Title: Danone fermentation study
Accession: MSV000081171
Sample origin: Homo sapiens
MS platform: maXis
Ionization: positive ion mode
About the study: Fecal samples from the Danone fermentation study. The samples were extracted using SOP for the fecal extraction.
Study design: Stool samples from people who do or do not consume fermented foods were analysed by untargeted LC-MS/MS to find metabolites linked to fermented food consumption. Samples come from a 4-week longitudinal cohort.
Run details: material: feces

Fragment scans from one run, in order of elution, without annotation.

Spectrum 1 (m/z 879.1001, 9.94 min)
(99.0807) 0.08
(337.1064) 0.11
(582.3934) 0.09
(855.5952) 0.15
(875.1053) 0.10
(876.1253) 0.15
(876.6154) 0.36
(876.9596) 0.13
(877.1271) 0.28
(879.0936) 1.00

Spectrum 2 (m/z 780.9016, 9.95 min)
(99.0793) 0.66
(175.1334) 0.56
(389.2547) 0.54
(438.2872) 0.57
(447.2937) 0.89
(467.3099) 1.00
(525.3546) 0.63
(525.8530) 0.57
(679.4586) 0.62
(737.5026) 0.64

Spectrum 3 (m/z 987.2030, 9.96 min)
(87.0443) 0.23
(563.3781) 0.19
(680.4752) 0.23
(737.4876) 0.30
(853.5756) 0.23
(965.6509) 0.21
(984.2286) 0.22
(984.7083) 0.20
(985.2425) 0.31
(987.2041) 1.00

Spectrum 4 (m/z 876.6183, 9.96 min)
(99.0798) 0.51
(157.1204) 0.43
(593.2664) 0.40
(594.2722) 0.90
(872.5764) 0.59
(873.0812) 1.00
(873.5995) 0.90
(874.1069) 0.67
(874.5917) 0.73
(876.6181) 0.87

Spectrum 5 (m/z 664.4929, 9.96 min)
(87.0449) 0.43
(99.0814) 0.44
(117.0919) 1.00
(186.1237) 0.49
(215.1435) 0.67
(233.1749) 0.60
(247.8298) 0.71
(389.2517) 0.50
(467.3124) 0.49
(621.4180) 0.60

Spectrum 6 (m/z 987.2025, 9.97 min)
(87.0434) 0.17
(117.0901) 0.13
(175.1300) 0.17
(621.4104) 0.13
(738.5063) 0.13
(853.5897) 0.14
(965.6521) 0.13
(983.7084) 0.12
(985.2236) 0.22
(987.2088) 1.00

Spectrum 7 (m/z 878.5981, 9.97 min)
(117.0901) 0.10
(177.1199) 0.06
(855.6165) 0.07
(856.0908) 0.10
(874.1116) 0.06
(874.5892) 0.09
(876.1146) 0.18
(876.6246) 0.15
(876.6694) 0.12
(878.5942) 1.00

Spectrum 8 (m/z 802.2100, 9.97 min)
(87.0442) 0.37
(233.1879) 0.20
(295.8343) 0.18
(496.8435) 0.19
(783.5368) 0.40
(783.8698) 0.56
(784.1907) 0.33
(800.5519) 0.64
(800.6343) 0.21
(802.2142) 1.00

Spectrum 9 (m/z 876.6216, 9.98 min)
(533.2532) 0.17
(594.2760) 0.33
(855.5930) 0.17
(872.5787) 0.42
(873.0732) 1.00
(873.5858) 0.63
(874.0904) 0.39
(874.1295) 0.30
(874.5986) 0.17
(876.6146) 0.58

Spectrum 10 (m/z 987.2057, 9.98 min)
(87.0429) 0.28
(117.0901) 0.16
(737.5108) 0.16
(795.5397) 0.13
(966.1644) 0.10
(983.7156) 0.09
(984.2038) 0.13
(984.7187) 0.15
(985.2173) 0.15
(987.2061) 1.00

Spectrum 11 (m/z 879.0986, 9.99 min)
(784.2186) 0.06
(855.6005) 0.07
(856.0806) 0.07
(875.9492) 0.06
(876.1302) 0.28
(876.5421) 0.12
(876.6187) 0.19
(876.6959) 0.13
(877.1318) 0.26
(879.1024) 1.00

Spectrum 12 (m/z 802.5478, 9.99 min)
(87.0467) 0.12
(175.1357) 0.17
(684.9762) 0.10
(783.5416) 0.41
(783.8803) 0.40
(784.2078) 0.28
(798.6400) 0.11
(800.5695) 0.35
(800.8950) 0.34
(802.5477) 1.00

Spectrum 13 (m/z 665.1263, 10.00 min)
(81.0322) 0.56
(87.0445) 0.79
(117.0905) 1.00
(175.1312) 0.52
(186.1252) 0.65
(267.1772) 0.62
(438.2900) 0.58
(438.7953) 0.47
(505.3366) 0.52
(621.4219) 0.69

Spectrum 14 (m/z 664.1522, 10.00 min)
(81.0323) 0.90
(87.0428) 0.92
(117.0918) 1.00
(186.1207) 0.61
(215.1462) 0.71
(244.1646) 0.58
(247.8280) 0.81
(447.2978) 0.59
(563.3737) 0.73
(661.4509) 0.66

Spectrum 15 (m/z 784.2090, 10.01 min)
(117.0914) 0.04
(157.1220) 0.04
(175.1322) 0.04
(438.2880) 0.04
(496.3306) 0.04
(737.4994) 0.05
(781.8876) 0.19
(782.2251) 0.27
(782.5579) 0.18
(784.2098) 1.00

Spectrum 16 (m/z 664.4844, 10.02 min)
(81.0300) 0.45
(87.0442) 0.77
(117.0907) 1.00
(233.1758) 0.52
(247.8300) 0.42
(248.1654) 0.41
(447.2895) 0.57
(467.3098) 0.40
(563.3804) 0.43
(621.4152) 0.49

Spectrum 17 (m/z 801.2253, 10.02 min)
(87.0442) 1.00
(117.0914) 0.75
(783.5408) 0.81
(783.8807) 0.83
(784.2068) 0.97
(798.8705) 0.49
(798.9084) 0.60
(799.2460) 0.88
(799.5491) 0.61
(801.2236) 0.56

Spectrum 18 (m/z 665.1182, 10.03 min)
(87.0448) 0.85
(117.0913) 1.00
(175.1335) 0.55
(186.1217) 0.61
(215.1454) 0.54
(233.1754) 0.72
(244.1665) 0.55
(247.8295) 0.71
(267.1793) 0.75
(621.4268) 0.59

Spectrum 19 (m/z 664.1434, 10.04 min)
(87.0443) 1.00
(117.0905) 0.90
(175.1352) 0.38
(215.1451) 0.47
(248.1666) 0.46
(273.1851) 0.38
(380.7500) 0.44
(389.2481) 0.50
(438.2845) 0.43
(447.2951) 0.42

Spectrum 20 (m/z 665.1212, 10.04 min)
(81.0312) 0.65
(87.0454) 1.00
(117.0900) 0.83
(247.8313) 0.60
(267.1808) 0.62
(273.1865) 0.63
(305.8745) 0.61
(389.2553) 0.60
(438.2910) 0.64
(447.2929) 0.57

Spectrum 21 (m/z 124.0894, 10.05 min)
(123.0513) 0.02
(123.0919) 0.33
(123.9620) 0.04
(124.0350) 0.10
(124.0869) 1.00

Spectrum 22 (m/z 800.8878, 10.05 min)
(115.0750) 0.18
(117.0901) 0.15
(175.1328) 0.16
(233.1755) 0.18
(783.5356) 0.31
(783.8798) 0.33
(797.5959) 0.16
(798.8917) 0.24
(799.2535) 0.15
(800.8846) 1.00

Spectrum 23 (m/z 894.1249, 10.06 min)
(117.0889) 0.12
(337.1133) 0.12
(397.2740) 0.10
(539.2617) 0.14
(783.8656) 0.24
(784.2103) 0.21
(891.1435) 0.16
(891.6387) 0.15
(892.1322) 0.13
(894.1234) 1.00

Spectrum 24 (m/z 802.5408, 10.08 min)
(87.0443) 0.21
(233.1798) 0.08
(737.5052) 0.08
(783.5470) 0.11
(783.8790) 0.22
(784.2073) 0.11
(799.5629) 0.09
(800.5610) 0.30
(800.8962) 0.19
(802.5451) 1.00

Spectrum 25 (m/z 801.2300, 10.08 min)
(87.0451) 0.41
(200.1200) 0.30
(392.0103) 0.27
(524.3436) 0.26
(783.5433) 0.49
(783.8608) 0.84
(795.2398) 0.25
(797.5952) 0.28
(799.4760) 0.28
(801.2327) 1.00

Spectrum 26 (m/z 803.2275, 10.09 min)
(87.0447) 0.12
(783.5446) 0.16
(783.8781) 0.17
(787.5444) 0.07
(799.5842) 0.07
(800.5621) 0.38
(800.8876) 0.34
(801.2315) 0.31
(801.5625) 0.39
(803.2189) 1.00

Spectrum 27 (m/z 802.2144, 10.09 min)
(81.0309) 0.10
(87.0443) 0.31
(409.2720) 0.12
(627.4279) 0.08
(783.8831) 0.22
(784.2133) 0.16
(799.5787) 0.10
(799.9107) 0.07
(800.5568) 0.24
(802.2092) 1.00

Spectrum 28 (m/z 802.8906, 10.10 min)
(87.0441) 0.14
(200.1250) 0.06
(783.5345) 0.18
(783.8792) 0.13
(784.2076) 0.10
(784.5392) 0.06
(800.5478) 0.30
(800.8887) 0.28
(801.2275) 0.26
(802.8832) 1.00

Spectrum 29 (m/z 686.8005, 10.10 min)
(117.0926) 0.08
(621.4285) 0.06
(666.7834) 0.06
(667.4474) 0.19
(667.7869) 0.07
(669.9072) 0.06
(683.6340) 0.06
(684.4448) 0.10
(684.4822) 0.11
(686.8046) 1.00

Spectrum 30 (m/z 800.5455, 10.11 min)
(87.0434) 1.00
(99.0755) 0.46
(258.1660) 0.40
(445.2710) 0.36
(447.2941) 0.44
(619.4086) 0.40
(767.8501) 0.39
(783.5369) 0.89
(795.5510) 0.81
(798.2248) 0.54
